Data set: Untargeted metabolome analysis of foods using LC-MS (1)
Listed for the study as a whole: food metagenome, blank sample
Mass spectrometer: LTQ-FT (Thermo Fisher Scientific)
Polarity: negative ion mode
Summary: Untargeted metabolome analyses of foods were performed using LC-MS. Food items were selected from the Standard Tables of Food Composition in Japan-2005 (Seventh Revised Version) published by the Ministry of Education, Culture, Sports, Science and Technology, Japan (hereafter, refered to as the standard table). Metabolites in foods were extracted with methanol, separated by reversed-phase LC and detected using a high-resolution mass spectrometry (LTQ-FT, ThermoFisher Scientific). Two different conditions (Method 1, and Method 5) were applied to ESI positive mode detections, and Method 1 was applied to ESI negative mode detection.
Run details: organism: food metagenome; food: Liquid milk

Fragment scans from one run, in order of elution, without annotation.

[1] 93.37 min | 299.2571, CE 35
92.989 6
184.940 13
199.232 7
201.116 4
205.156 5
213.044 4
227.247 3
237.262 5
255.208 36
261.820 6
263.068 15
264.062 7
267.177 8
269.210 3
279.275 11
281.186 100
282.222 4
283.173 4
284.121 4

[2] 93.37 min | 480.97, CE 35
168.908 21
230.916 29
281.040 100
310.779 17
314.136 32
323.184 26
327.091 18
331.265 41
336.974 25
373.292 21
383.976 21
393.654 19
395.662 22
397.087 27
407.270 34
412.879 19
416.453 13
420.327 43
426.956 13
435.036 74
436.306 20
439.114 15
443.178 40
445.303 22
449.425 43
462.299 45
463.198 61
478.055 15

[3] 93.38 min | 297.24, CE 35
183.059 62
183.930 9
197.025 5
199.083 7
211.106 6
213.089 5
233.202 5
239.173 5
253.233 100
254.210 4
261.993 23
279.326 71

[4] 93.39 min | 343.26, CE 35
200.987 3
297.249 3
299.205 6
300.186 3
325.332 100
326.182 5

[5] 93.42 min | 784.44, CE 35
454.303 100
748.459 20
766.831 4

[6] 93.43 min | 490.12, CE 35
452.046 3
454.290 100
472.203 4

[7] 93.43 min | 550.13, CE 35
201.959 8
219.918 81
260.205 5
267.100 5
281.256 79
282.202 16
298.088 4
311.256 5
339.356 3
417.334 5
435.374 8
449.666 6
454.154 100
457.297 6
460.050 5
460.712 6
475.376 3
478.527 4
493.407 5
494.199 4
495.299 9
504.388 13
514.348 33
532.216 7
536.500 5

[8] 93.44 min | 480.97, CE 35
169.068 27
213.013 7
228.918 8
269.063 9
271.233 12
281.094 100
311.182 7
331.104 50
379.038 8
383.814 6
389.252 6
392.273 4
393.381 8
400.783 4
401.463 10
406.706 6
423.303 19
434.265 8
435.307 23
444.351 9
445.433 6
449.528 30
452.138 8
452.935 4
455.276 6
462.692 39
463.469 57
464.402 7

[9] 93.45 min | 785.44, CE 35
327.348 7
353.093 4
440.274 7
454.185 100
455.325 72
701.588 7
725.026 5
738.836 4
740.614 5
741.441 5
748.456 9
749.980 6
760.313 4

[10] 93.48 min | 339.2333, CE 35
119.102 12
169.925 7
183.005 59
198.123 5
225.037 3
239.193 10
260.974 6
268.293 6
271.304 19
285.114 8
293.191 6
295.244 11
321.196 100
322.125 6

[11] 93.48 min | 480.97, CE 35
168.877 54
169.943 9
200.126 12
219.007 16
229.070 12
231.163 18
243.040 10
255.180 23
281.143 66
284.227 17
300.288 11
321.812 12
331.194 70
341.092 7
377.418 7
380.100 21
411.830 29
425.346 7
435.528 23
436.447 32
437.658 20
444.348 10
446.325 8
447.473 7
461.301 19
462.371 30
463.331 100
464.164 37

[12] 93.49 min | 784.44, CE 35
454.236 100
748.537 25
